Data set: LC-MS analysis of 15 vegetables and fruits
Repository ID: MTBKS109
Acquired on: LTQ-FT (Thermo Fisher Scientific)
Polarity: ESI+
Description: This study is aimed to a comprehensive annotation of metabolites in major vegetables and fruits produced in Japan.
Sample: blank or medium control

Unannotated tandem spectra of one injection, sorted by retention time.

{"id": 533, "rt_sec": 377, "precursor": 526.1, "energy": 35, "mass": [508.3,509.1,366.9,283.2,327.2,177.0,500.8,221.1,257.0,256.2], "intensity": [100,98,87,67,67,40,35,29,25,25]}

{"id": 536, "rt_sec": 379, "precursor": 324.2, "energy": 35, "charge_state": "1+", "mass": [269.2,268.2,308.2,307.2], "intensity": [100,35,4,4]}

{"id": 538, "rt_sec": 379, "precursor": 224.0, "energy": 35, "mass": [182.9,208.0,207.0,196.1,205.2,210.0,206.0,155.1,178.2,98.1], "intensity": [100,31,17,6,5,4,4,4,4,4]}

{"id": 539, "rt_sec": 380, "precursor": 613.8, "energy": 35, "mass": [307.4,455.4,306.2,309.1,349.4,569.5,572.9,486.0,568.0,595.7], "intensity": [100,46,34,32,30,30,28,27,22,20]}

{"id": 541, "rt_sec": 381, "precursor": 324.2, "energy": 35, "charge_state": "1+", "mass": [269.2,268.1,307.2,213.2,308.4,306.5,212.0,284.0], "intensity": [100,35,4,3,3,2,2,2]}

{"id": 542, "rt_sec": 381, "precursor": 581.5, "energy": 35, "mass": [564.2,557.9,325.5,395.3,337.4,538.5,295.4,377.4,536.0,372.1], "intensity": [100,90,73,69,43,41,40,38,37,37]}

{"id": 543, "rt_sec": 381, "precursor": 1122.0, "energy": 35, "mass": [989.9,1121.9,890.0,878.0,991.0,678.1,778.0,790.3,646.1,879.0], "intensity": [100,43,31,21,20,6,5,5,3,3]}

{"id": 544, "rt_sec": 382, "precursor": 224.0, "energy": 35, "mass": [182.9,208.0,206.0,207.0,200.7,196.0,210.0,177.9,164.1,194.2], "intensity": [100,41,17,17,6,5,4,3,3,3]}

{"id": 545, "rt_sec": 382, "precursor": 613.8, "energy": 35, "mass": [307.4,305.4,473.4,455.2,595.8,525.7,237.5,375.4,415.5,371.1], "intensity": [100,91,52,42,36,34,33,31,27,26]}

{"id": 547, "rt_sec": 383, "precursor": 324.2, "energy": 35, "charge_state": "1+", "mass": [269.1,268.1,213.1,212.1,307.3], "intensity": [100,33,4,3,3]}

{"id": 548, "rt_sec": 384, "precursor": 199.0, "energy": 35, "mass": [110.9,157.9,82.8,97.0,68.8,106.9,114.0,121.0,94.9,181.1], "intensity": [100,71,63,63,50,42,42,40,38,37]}

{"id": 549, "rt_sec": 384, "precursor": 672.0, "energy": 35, "mass": [612.6,257.0,656.7,634.2,488.5,635.7,630.7,455.1,425.2,513.5], "intensity": [100,84,53,41,40,40,36,35,32,31]}

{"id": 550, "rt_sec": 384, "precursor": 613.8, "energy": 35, "mass": [307.4,595.6,455.1,306.5,349.4,305.5,603.9,574.9,596.8,576.7], "intensity": [100,78,56,52,46,42,32,32,30,23]}

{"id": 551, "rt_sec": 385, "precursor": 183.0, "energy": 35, "mass": [141.9,165.0], "intensity": [100,2]}

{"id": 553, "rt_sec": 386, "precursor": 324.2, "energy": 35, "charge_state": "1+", "mass": [268.1,212.0], "intensity": [100,3]}

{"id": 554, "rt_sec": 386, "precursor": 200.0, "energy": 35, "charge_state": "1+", "mass": [158.8,181.9], "intensity": [100,6]}

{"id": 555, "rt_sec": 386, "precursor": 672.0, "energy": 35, "mass": [455.2,309.1,509.3,646.4,653.7,662.7,531.2,272.0,630.6,632.1], "intensity": [100,43,37,34,30,26,24,23,21,20]}

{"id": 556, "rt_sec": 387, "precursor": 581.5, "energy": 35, "mass": [581.7,563.6,539.6,541.3,567.3,500.8,561.0,534.8,519.5,498.9], "intensity": [100,97,75,65,59,59,58,55,44,34]}

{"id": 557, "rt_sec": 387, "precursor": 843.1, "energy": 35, "mass": [824.1,820.8,828.1,813.6,279.2], "intensity": [100,50,21,12,10]}

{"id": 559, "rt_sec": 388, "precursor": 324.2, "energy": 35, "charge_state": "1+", "mass": [268.1,212.1], "intensity": [100,3]}

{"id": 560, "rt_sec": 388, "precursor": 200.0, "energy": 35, "mass": [158.8,182.0], "intensity": [100,4]}

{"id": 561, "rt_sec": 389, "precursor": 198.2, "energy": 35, "mass": [97.0,82.9,68.9,121.0,107.0,80.8,94.9,92.9,110.9,114.0], "intensity": [100,93,58,58,51,48,44,39,36,33]}

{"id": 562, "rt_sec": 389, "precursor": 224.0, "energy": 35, "mass": [182.9,208.0,206.1,207.1,203.9,200.8,181.9,196.1,194.1,210.1], "intensity": [100,34,12,9,7,7,6,3,3,2]}

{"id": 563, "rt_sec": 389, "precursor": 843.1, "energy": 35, "mass": [842.8,833.8,688.7,643.0], "intensity": [100,79,33,30]}

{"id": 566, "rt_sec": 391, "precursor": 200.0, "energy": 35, "mass": [158.8,182.0], "intensity": [100,4]}

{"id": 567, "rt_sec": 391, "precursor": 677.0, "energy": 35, "mass": [635.8,609.9,369.2,631.0,596.8,620.0,662.9,658.3,412.7,324.2], "intensity": [100,79,43,38,33,31,28,26,23,12]}

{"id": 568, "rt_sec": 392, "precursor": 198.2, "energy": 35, "mass": [96.8,82.9,120.9,106.8,68.8,80.9,94.9,93.0,111.0,113.9], "intensity": [100,97,64,63,51,46,45,42,33,32]}

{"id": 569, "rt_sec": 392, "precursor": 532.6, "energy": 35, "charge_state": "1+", "mass": [282.3,515.2,532.8,509.6,283.6,494.4,346.4,205.8,517.9,490.9], "intensity": [100,18,11,8,5,5,4,3,3,3]}

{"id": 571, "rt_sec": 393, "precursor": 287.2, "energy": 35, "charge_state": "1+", "mass": [269.2,199.2,259.1,163.0,149.0,227.1,287.0,224.8,231.0,213.1], "intensity": [100,25,24,21,21,19,16,13,13,10]}

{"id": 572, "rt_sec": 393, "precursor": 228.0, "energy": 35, "mass": [186.8,210.2], "intensity": [100,4]}
